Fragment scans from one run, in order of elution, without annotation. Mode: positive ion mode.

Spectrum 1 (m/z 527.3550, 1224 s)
229.1431,0.06
247.2291,0.15
265.1561,0.33
437.3851,0.02
455.3191,0.07
472.3231,0.02
473.3351,0.32
491.2601,0.98
491.8870,0.09
509.3051,1.00
510.2521,0.03

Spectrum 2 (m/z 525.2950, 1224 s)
211.2401,0.04
453.3210,0.03
471.3111,0.27
472.2121,0.02
489.3311,1.00
490.1121,0.04
506.6801,0.09
507.3321,0.88
508.2531,0.07

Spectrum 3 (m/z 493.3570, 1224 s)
249.1330,0.03
371.3750,0.03
421.2591,0.06
438.5280,0.02
439.3461,0.28
440.2370,0.02
456.7381,0.03
457.3541,0.96
458.5121,0.02
475.3111,1.00

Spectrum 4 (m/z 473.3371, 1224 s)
163.0740,0.03
193.1511,0.03
203.1741,0.03
247.2300,0.10
265.2010,0.08
267.2080,0.03
285.1301,0.04
303.1860,0.05
351.1811,0.03
369.2730,0.06
370.2110,0.03
387.3221,0.24
388.2551,0.09
419.2121,0.08
437.3160,0.31
438.3350,0.09
455.3531,1.00
456.3340,0.34

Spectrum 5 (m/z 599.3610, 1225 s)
175.0991,0.32
233.1941,1.00
234.0721,0.13
291.1731,0.82
309.1651,0.34
349.1421,0.68
367.2270,0.43
407.3170,0.25
415.2510,0.21
425.2701,0.23
483.2840,0.26
523.1241,0.15
537.1481,0.13
541.3120,0.42
554.3521,0.15
580.2081,0.28
581.2441,0.74
582.1820,0.22

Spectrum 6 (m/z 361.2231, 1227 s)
151.0391,0.06
164.9381,0.10
166.1441,0.06
167.0491,0.07
197.1920,0.09
209.1261,1.00
210.0860,0.24
219.0371,0.11
219.9290,0.03
221.0930,0.04
263.0490,0.09
277.1480,0.04
278.1990,0.43
279.1851,0.12
333.0680,0.02
343.2600,0.04
352.0090,0.02

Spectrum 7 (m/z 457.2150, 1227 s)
198.1221,0.12
199.0481,0.02
254.0921,0.03
322.1000,0.02
326.1691,0.02
328.1681,0.05
371.1431,0.10
372.1521,0.03
383.1641,0.13
384.1091,0.04
389.1490,0.28
390.0831,0.05
401.1891,0.30
402.1411,0.06
439.2561,1.00
440.2400,0.30

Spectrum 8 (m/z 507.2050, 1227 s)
196.0751,0.07
198.1580,0.15
198.9981,0.05
236.0930,0.08
254.2241,0.07
266.1490,0.10
308.1160,0.05
310.1001,0.10
371.1131,0.14
383.1021,0.11
438.1590,0.05
439.1911,1.00
440.1650,0.15
451.2130,0.77
452.1481,0.16
471.3440,0.05
479.2800,0.11
489.3771,0.20

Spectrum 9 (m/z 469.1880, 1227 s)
144.1070,0.04
184.1030,0.03
210.1771,0.12
212.1341,0.14
256.2010,0.04
320.1410,0.05
326.1461,0.06
355.0760,0.05
383.1440,0.06
399.1540,0.04
401.1190,0.16
402.0990,0.04
413.1391,0.23
414.0721,0.05
424.1480,0.06
441.3911,0.04
451.1631,1.00
452.1850,0.26

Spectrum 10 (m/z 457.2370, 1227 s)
198.1551,0.12
254.0651,0.03
322.1411,0.02
328.1461,0.04
371.1310,0.09
372.1000,0.02
383.1241,0.12
384.1030,0.04
389.1330,0.28
390.0800,0.05
401.1790,0.26
402.1521,0.07
439.1900,1.00
440.2260,0.29

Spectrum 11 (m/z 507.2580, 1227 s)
196.1881,0.07
198.1501,0.24
236.0941,0.06
254.0991,0.08
266.2021,0.10
310.1220,0.17
322.1111,0.04
371.1051,0.14
383.1350,0.11
438.2951,0.08
439.1990,1.00
440.1341,0.17
451.1251,0.78
452.1591,0.16
471.3000,0.08
479.2101,0.10
480.2401,0.05
489.3061,0.13

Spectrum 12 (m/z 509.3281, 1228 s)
247.1391,0.03
265.1511,0.05
437.3040,0.03
439.2100,0.03
440.2081,0.17
451.1251,0.02
452.2191,0.13
453.2630,0.03
455.3300,0.08
473.3430,0.37
490.4881,0.06
491.3440,1.00
492.3571,0.04

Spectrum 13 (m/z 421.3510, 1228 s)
213.2031,0.13
227.2141,0.16
239.0940,0.36
253.2260,0.12
281.2431,0.41
293.1761,0.15
295.1580,0.14
297.1830,0.11
323.3831,0.15
335.2621,0.52
336.3011,0.11
339.2071,0.14
347.2341,0.12
365.2220,0.29
377.1390,0.11
393.2811,0.19
403.3130,1.00
404.2341,0.20

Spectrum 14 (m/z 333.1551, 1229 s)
117.9390,0.06
149.9090,0.04
161.0690,0.12
162.0071,1.00
162.9781,0.07
174.0781,0.04
277.3291,0.07
290.0571,0.28
291.0450,0.05
318.3101,0.08

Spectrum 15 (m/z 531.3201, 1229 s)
237.1480,0.05
275.1670,0.05
279.1991,0.09
309.1170,0.11
359.1641,0.08
360.2690,0.07
381.2721,0.05
387.1590,0.07
417.8990,0.04
433.0960,0.05
444.2170,0.08
467.1000,0.07
495.3671,0.06
501.2480,0.04
503.3641,0.14
512.2550,0.05
513.2671,1.00
514.2350,0.51

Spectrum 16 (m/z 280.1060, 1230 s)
167.0521,0.27
168.0521,0.04
169.0581,0.03
185.0621,0.05
195.0371,0.63
196.0221,0.08
212.1541,1.00
213.1061,0.23
221.1061,0.06
224.0661,0.22
225.0440,0.04
238.0921,0.03
262.1241,0.26
263.0921,0.08

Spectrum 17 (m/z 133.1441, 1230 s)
91.0711,0.12
93.1200,0.04
105.1141,1.00
106.1431,0.04
117.0260,0.05

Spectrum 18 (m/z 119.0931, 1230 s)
78.9941,0.03
91.0051,1.00
93.0311,0.05
104.0110,0.02

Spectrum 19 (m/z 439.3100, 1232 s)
159.0810,0.04
269.1541,0.09
271.1941,0.05
283.2401,0.04
297.3361,0.09
299.2581,0.09
310.1270,0.06
311.1660,0.05
337.1691,0.08
341.2050,0.22
353.2901,0.45
354.2490,0.06
371.0410,0.05
384.1950,0.06
397.3040,0.05
403.3360,0.06
421.3000,1.00
422.3291,0.19

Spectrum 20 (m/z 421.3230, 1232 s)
213.1031,0.19
251.2711,0.22
267.1110,0.20
271.1730,0.15
279.0840,0.20
281.2321,0.49
293.1551,0.35
295.2531,0.17
297.2931,0.29
319.1930,0.18
323.2981,0.17
335.1911,0.64
337.2561,0.20
351.2180,0.15
365.3331,0.30
379.3191,0.30
403.3711,1.00
404.3680,0.16

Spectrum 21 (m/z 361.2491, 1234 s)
109.0680,0.06
151.0171,0.08
164.9430,0.05
165.9270,0.06
167.0411,0.05
192.0720,0.04
209.1201,1.00
210.1631,0.25
219.0491,0.17
221.1480,0.02
260.2810,0.06
263.1131,0.10
263.9970,0.02
277.1830,0.12
278.1441,0.81
279.1180,0.15
333.1790,0.04

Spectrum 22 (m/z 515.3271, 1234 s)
194.7651,0.05
209.2040,0.06
219.2790,0.06
278.3260,0.05
343.3670,0.11
344.1750,0.17
358.2500,0.14
361.2050,0.60
362.1601,0.44
375.9840,0.04
383.2851,0.06
427.1290,0.04
428.2610,0.09
458.4861,0.05
488.0271,0.04
496.2510,0.05
497.3670,1.00
498.3381,0.32

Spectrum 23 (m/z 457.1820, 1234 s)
198.1541,0.12
254.0290,0.04
322.1890,0.03
328.2110,0.04
371.1490,0.08
383.1441,0.12
384.0420,0.03
389.1440,0.23
390.1131,0.04
401.1610,0.24
402.1380,0.06
438.3961,0.02
439.1851,1.00
440.1511,0.23

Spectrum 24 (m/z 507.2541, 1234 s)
196.1310,0.07
198.2051,0.18
236.0741,0.10
254.0760,0.08
266.1660,0.07
310.0981,0.13
371.1601,0.14
383.0271,0.07
438.3321,0.08
439.2120,1.00
440.2310,0.21
451.2111,0.71
452.1180,0.16
453.2371,0.11
471.3420,0.32
479.2350,0.16
488.4741,0.21
489.2951,0.53

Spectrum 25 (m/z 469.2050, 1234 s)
144.0041,0.08
210.1540,0.09
212.0791,0.14
256.0220,0.12
306.1880,0.06
312.2850,0.05
320.1811,0.05
325.9310,0.04
334.1511,0.04
355.1070,0.07
381.1521,0.04
383.1411,0.06
395.2850,0.04
401.1701,0.24
413.1170,0.22
414.0871,0.04
451.2301,1.00
452.2090,0.51

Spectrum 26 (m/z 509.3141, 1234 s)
193.1411,0.03
211.1431,0.07
437.2671,0.05
440.2711,0.05
452.2201,0.03
455.3481,0.12
472.6861,0.04
473.3230,0.41
490.4741,0.08
491.3220,1.00
492.3521,0.05

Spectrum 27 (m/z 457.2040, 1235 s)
198.1851,0.11
254.0711,0.05
322.1250,0.03
328.2171,0.05
371.1411,0.12
372.1371,0.03
383.0781,0.16
384.1051,0.03
389.1420,0.27
390.1091,0.07
401.1230,0.27
402.1421,0.06
439.1861,1.00
440.1990,0.27

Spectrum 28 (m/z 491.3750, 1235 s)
211.1861,0.03
265.1851,0.03
349.2691,0.02
387.2151,0.03
405.3080,0.04
419.2831,0.02
437.3451,0.10
455.3401,0.31
456.2610,0.02
472.3571,0.04
473.3061,1.00
474.3640,0.04

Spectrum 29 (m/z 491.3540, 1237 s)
193.1671,0.02
211.1311,0.06
265.2271,0.02
349.2961,0.02
387.3030,0.02
419.2650,0.04
437.3151,0.14
455.3430,0.43
473.3550,1.00

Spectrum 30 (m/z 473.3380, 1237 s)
193.0981,0.04
203.1580,0.02
211.2131,0.02
227.1921,0.02
285.1261,0.02
303.2370,0.03
351.2391,0.02
357.2950,0.02
369.3221,0.04
375.1801,0.04
387.2451,0.09
388.3291,0.03
419.2661,0.04
437.2731,0.32
438.3210,0.05
455.3550,1.00
456.3581,0.20

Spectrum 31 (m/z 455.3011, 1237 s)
155.0710,0.03
163.0800,0.05
201.1520,0.13
203.1550,0.04
211.1351,0.03
231.0821,0.03
285.2760,0.11
311.1831,0.03
333.2350,0.04
339.1820,0.04
357.2870,0.05
369.2671,0.23
370.2101,0.11
401.3451,0.04
419.3300,0.29
436.2860,0.03
437.3450,1.00
438.3040,0.20

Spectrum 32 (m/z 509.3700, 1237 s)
193.1581,0.02
211.1311,0.05
437.3101,0.09
455.3031,0.31
456.3030,0.02
473.3700,0.57
490.6801,0.06
491.3830,1.00
492.3831,0.03

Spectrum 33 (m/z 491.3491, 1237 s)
211.1920,0.03
291.2610,0.02
387.2340,0.03
405.3090,0.03
419.3340,0.04
437.3271,0.16
455.3251,0.46
456.1051,0.04
473.3820,1.00
474.2811,0.05

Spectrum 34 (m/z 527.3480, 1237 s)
265.2131,0.03
455.2960,0.04
473.2931,0.16
490.4831,0.04
491.3451,0.56
508.6860,0.05
509.3321,1.00
510.2811,0.04

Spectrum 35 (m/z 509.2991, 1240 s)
211.1550,0.03
397.3231,0.03
437.2290,0.07
455.2981,0.24
472.5621,0.04
473.3900,0.48
474.1631,0.03
490.4281,0.05
491.3550,1.00
492.2841,0.05

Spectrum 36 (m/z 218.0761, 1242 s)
134.0460,0.06
136.0330,0.07
138.0340,0.06
144.0550,0.12
145.1121,0.06
147.0601,0.06
161.0780,0.11
162.0161,0.17
164.0201,0.13
166.0221,0.06
172.1191,1.00
173.0801,0.17
175.0320,0.11
177.0281,0.06
189.0981,0.16
190.1071,0.63
191.1411,0.10
200.0971,0.18

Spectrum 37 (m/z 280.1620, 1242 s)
167.0351,0.27
167.9661,0.05
169.0861,0.03
185.0780,0.03
195.0501,0.59
196.0550,0.09
212.0690,1.00
212.9830,0.25
213.9140,0.02
221.0240,0.05
224.0761,0.23
225.1211,0.04
238.0801,0.03
251.0850,0.03
261.1671,0.02
262.0821,0.29
263.0431,0.11
264.1291,0.02

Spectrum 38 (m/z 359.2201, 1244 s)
110.9960,0.05
151.8841,0.09
161.9910,0.07
164.1530,0.02
164.9750,0.03
166.0701,0.29
167.0560,0.12
209.1261,1.00
210.0971,0.35
211.1110,0.03
219.1341,0.19
260.0770,0.04
263.0690,0.06
278.1641,0.92
279.2260,0.20
279.8540,0.02

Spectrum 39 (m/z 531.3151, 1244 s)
193.2291,0.06
194.9711,0.09
209.1561,0.05
277.2780,0.10
278.1911,0.10
343.1680,0.07
347.1750,0.10
359.2180,0.30
360.1780,0.10
417.3710,0.06
443.1670,0.05
459.3801,0.06
460.3931,0.08
485.1371,0.05
502.2691,0.06
512.1870,0.06
513.2930,1.00
514.2930,0.30

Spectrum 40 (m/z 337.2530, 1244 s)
209.1071,0.16
213.1881,0.05
223.1001,0.03
225.0661,0.03
227.1220,0.11
239.1060,0.03
241.1721,0.03
249.1251,0.03
253.1851,0.04
255.3111,0.04
263.1230,0.03
267.2210,0.03
281.2161,0.02
293.2111,0.04
295.2421,0.05
309.2720,0.05
319.2071,1.00
320.1500,0.15

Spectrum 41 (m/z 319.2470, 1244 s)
194.0160,0.05
195.0971,0.07
197.1361,0.04
209.1581,1.00
210.1711,0.19
211.1170,0.06
223.1681,0.13
225.1521,0.04
235.0900,0.05
237.1990,0.12
249.1391,0.10
250.1731,0.04
251.1721,0.07
263.1741,0.22
264.1051,0.07
277.1750,0.08
291.2251,0.06
292.2641,0.03

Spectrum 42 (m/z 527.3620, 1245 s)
349.2471,0.02
455.3181,0.04
473.3581,0.23
491.3161,1.00
492.3580,0.03
508.7180,0.04
509.3810,0.67
510.3840,0.03

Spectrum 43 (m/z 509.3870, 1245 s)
211.1601,0.04
349.2940,0.02
437.3121,0.05
455.3310,0.21
473.3531,0.51
490.3071,0.05
491.3581,1.00
492.2230,0.03

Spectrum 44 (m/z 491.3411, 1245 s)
193.1311,0.02
211.1931,0.06
265.1951,0.02
349.2521,0.02
387.2810,0.02
405.2451,0.04
419.3300,0.03
437.3401,0.11
455.3300,0.44
456.2801,0.03
472.2151,0.03
473.3571,1.00
474.3761,0.02

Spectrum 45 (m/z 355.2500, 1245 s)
145.0891,0.11
159.1131,0.14
185.1991,0.13
199.1781,0.24
201.1691,0.08
209.1751,0.20
213.2221,0.31
215.1981,0.09
227.1851,0.44
241.1981,0.27
245.1421,0.34
247.1131,0.09
255.2011,0.15
259.1851,0.10
273.1910,0.22
295.2370,0.09
319.2431,0.66
337.2521,1.00

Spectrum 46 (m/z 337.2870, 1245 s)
209.1681,0.30
223.1690,0.03
227.1991,0.16
319.2631,1.00
320.1051,0.16

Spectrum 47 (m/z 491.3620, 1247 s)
193.1591,0.02
211.1501,0.07
387.2810,0.03
405.2371,0.06
419.2791,0.02
437.3351,0.10
455.3660,0.33
473.3021,1.00
474.3550,0.04

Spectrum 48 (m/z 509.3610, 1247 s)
211.2011,0.07
455.3591,0.11
473.3541,0.43
490.5261,0.05
491.3440,1.00
492.2751,0.03

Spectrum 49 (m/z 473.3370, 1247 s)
163.0941,0.06
193.1781,0.03
201.1670,0.02
211.1891,0.05
247.1721,0.05
249.1871,0.04
285.1461,0.03
303.1880,0.05
351.0871,0.02
357.2121,0.03
369.2601,0.06
387.3021,0.21
388.2461,0.06
419.3850,0.05
437.3410,0.26
438.2970,0.05
455.3101,1.00
456.2671,0.26

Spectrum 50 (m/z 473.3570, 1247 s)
155.1291,0.03
163.1111,0.03
211.1831,0.08
247.0451,0.05
249.1581,0.03
285.2080,0.04
303.2400,0.04
339.2731,0.04
351.2310,0.04
369.3071,0.08
387.3130,0.20
388.2580,0.04
419.3040,0.07
437.3371,0.37
438.2810,0.07
443.2501,0.03
455.3660,1.00
456.2450,0.27

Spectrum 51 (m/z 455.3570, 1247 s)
159.0001,0.04
163.0691,0.07
201.1480,0.17
202.0411,0.07
211.1481,0.07
247.2041,0.03
267.2071,0.07
285.1730,0.07
293.2581,0.03
297.1711,0.03
357.1301,0.11
369.3231,0.19
370.3470,0.05
401.2480,0.04
419.2891,0.18
420.2770,0.06
437.3411,1.00
438.3130,0.31

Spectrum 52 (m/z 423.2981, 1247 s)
159.0740,0.15
185.0871,0.10
187.2381,0.11
199.1091,0.10
201.1220,0.12
203.1631,0.09
213.2711,0.10
227.1810,0.18
241.1301,0.08
255.2041,0.11
297.0591,0.15
321.2160,0.13
337.2931,0.12
367.2280,0.11
377.1770,0.11
379.1001,0.09
387.3551,0.08
405.2081,1.00

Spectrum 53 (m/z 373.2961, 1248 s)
319.1700,0.03
337.3511,0.11
355.2711,1.00
356.2551,0.19
369.2210,0.02

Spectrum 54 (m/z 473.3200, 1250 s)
163.1110,0.03
211.1691,0.04
247.2001,0.04
249.1651,0.02
285.1861,0.03
303.1960,0.05
339.2411,0.03
357.2321,0.03
369.3051,0.07
375.3271,0.02
387.2570,0.23
388.2631,0.08
419.3331,0.07
437.2900,0.30
438.3121,0.05
454.4141,0.05
455.3370,1.00
456.3361,0.20

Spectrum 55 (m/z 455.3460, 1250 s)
163.1531,0.04
201.1441,0.11
211.1061,0.03
231.1190,0.03
247.3091,0.04
249.2461,0.04
267.1510,0.04
285.1131,0.07
339.2780,0.03
357.3210,0.06
369.2610,0.22
370.2140,0.03
401.3200,0.03
419.3140,0.24
420.3251,0.04
436.2431,0.05
437.3291,1.00
438.3750,0.26

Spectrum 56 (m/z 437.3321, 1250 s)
183.1370,0.05
193.1430,0.05
197.1110,0.06
211.0131,0.06
225.1540,0.05
227.1691,0.06
249.2021,0.07
253.2030,0.06
267.2111,0.30
268.3130,0.07
313.3791,0.05
333.2231,0.06
339.1931,0.10
351.2620,0.24
352.3761,0.07
401.2330,0.12
419.2721,1.00
420.3831,0.41

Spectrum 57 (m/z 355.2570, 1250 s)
145.1021,0.12
159.1070,0.11
185.1660,0.13
199.1491,0.22
209.1661,0.17
213.1631,0.30
227.1621,0.48
241.1781,0.18
245.2091,0.29
247.1341,0.09
255.2281,0.16
273.1230,0.17
295.2460,0.12
319.2930,0.66
320.2121,0.09
327.1781,0.11
337.2550,1.00
338.1451,0.12

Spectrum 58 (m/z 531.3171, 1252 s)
192.9841,0.13
208.9740,0.08
276.0511,0.13
291.1840,0.14
348.2850,0.09
359.1481,0.20
360.3180,0.07
377.1070,0.15
417.1860,0.10
425.2530,0.09
469.2070,0.09
486.2991,0.08
487.1910,0.09
492.9080,0.13
499.2171,0.13
512.2370,0.11
513.3531,1.00
514.3441,0.71

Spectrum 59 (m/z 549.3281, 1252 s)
195.1070,0.12
303.9050,0.10
361.1970,0.18
513.4410,0.10
514.3370,0.06
531.3561,1.00
532.1611,0.40
533.1450,0.05

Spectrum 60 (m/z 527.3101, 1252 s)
455.3251,0.03
473.3430,0.23
490.5021,0.02
491.3820,1.00
508.7041,0.04
509.3850,0.50

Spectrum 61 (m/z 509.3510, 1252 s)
455.3990,0.12
472.3170,0.02
473.3100,0.46
490.7171,0.11
491.3320,1.00
492.2341,0.04

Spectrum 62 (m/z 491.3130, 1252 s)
355.0431,0.07
405.3111,0.08
419.2941,0.05
423.0751,0.11
437.2791,0.16
455.2791,0.39
456.0691,0.03
472.4541,0.14
473.2860,1.00
474.2461,0.12

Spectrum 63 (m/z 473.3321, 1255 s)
155.1860,0.04
163.1021,0.05
201.1051,0.04
211.1670,0.04
221.1550,0.05
229.0921,0.04
247.2321,0.07
285.2041,0.07
303.1230,0.05
357.2720,0.04
369.2270,0.08
387.2791,0.24
388.2001,0.10
419.3130,0.07
437.3571,0.29
438.3260,0.05
455.3430,1.00
456.3600,0.35

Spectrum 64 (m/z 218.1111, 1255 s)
134.0641,0.06
136.0640,0.08
138.1491,0.08
143.9960,0.14
147.0920,0.11
161.0901,0.12
162.0661,0.13
164.0450,0.10
172.0141,1.00
173.0031,0.19
175.1710,0.07
177.0410,0.10
189.0511,0.14
190.1611,0.68
191.0941,0.12
199.1781,0.05
200.0811,0.17
201.1111,0.07

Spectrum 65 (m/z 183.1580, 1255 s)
70.0341,0.06
127.0871,0.09
138.1671,0.95
139.0691,0.07
155.1421,1.00
156.0381,0.12

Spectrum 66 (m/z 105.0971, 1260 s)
77.0141,1.00
79.0931,0.87

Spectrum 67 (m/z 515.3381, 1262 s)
187.1410,0.10
195.0821,0.08
209.1120,0.10
221.1041,0.11
235.0920,0.04
241.2831,0.05
261.1390,0.09
273.1960,0.04
276.0951,0.12
276.8150,0.05
294.1740,0.11
419.0191,0.04
425.0070,0.05
480.4440,0.04
482.8580,0.06
497.3401,1.00
498.2740,0.49
499.2691,0.05

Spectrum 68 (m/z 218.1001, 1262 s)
134.0441,0.07
136.0771,0.12
137.9941,0.11
144.0530,0.15
147.1361,0.10
161.0381,0.13
162.0810,0.15
164.0390,0.06
172.1031,1.00
173.1040,0.16
175.1261,0.08
177.0760,0.11
189.0511,0.12
190.0661,0.62
190.9691,0.16
199.0880,0.06
200.0600,0.18
200.9241,0.08

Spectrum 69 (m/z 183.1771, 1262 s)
70.0450,0.07
127.0731,0.13
138.1431,0.93
139.1531,0.06
155.1981,1.00
156.1951,0.08

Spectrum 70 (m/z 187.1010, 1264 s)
128.0031,0.05
131.1051,0.38
132.0310,0.03
141.0801,0.33
141.9551,0.05
143.1900,0.04
159.0301,1.00
160.0601,0.14
169.0231,0.03

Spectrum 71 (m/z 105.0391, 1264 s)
76.9961,1.00
77.9241,0.13
95.8690,0.04

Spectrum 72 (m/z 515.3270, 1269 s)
194.9631,0.05
209.2350,0.05
217.1150,0.12
243.1370,0.04
277.2150,0.06
289.3020,0.04
327.0581,0.08
328.2331,0.04
331.0810,0.04
345.0510,0.08
347.1130,0.04
349.2870,0.05
427.2111,0.12
479.0211,0.05
485.2600,0.06
497.3321,1.00
498.3521,0.53
499.1280,0.04

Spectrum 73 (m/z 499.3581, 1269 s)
233.1450,0.13
327.1420,0.69
328.2660,0.20
339.1440,0.08
345.3300,0.65
351.0550,0.11
381.4120,0.11
398.2820,0.18
400.3180,0.08
435.1400,0.11
436.3800,0.07
454.3400,0.15
471.1841,0.17
475.0341,0.07
480.2150,0.31
481.3930,1.00
482.4431,0.47
492.9900,0.08

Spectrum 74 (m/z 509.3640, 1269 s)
193.1821,0.02
211.2091,0.11
265.2341,0.02
437.3941,0.02
455.3191,0.10
472.2631,0.03
473.2831,0.33
490.5321,0.13
491.3890,1.00

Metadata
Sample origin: Trichophyton erinacei
MS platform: Orbitrap Fusion
This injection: strain: IMI 101051; medium: Sabouraud dextrose broth; extract: HP-20 resin, acetone eluate; material: culture broth extract
Title: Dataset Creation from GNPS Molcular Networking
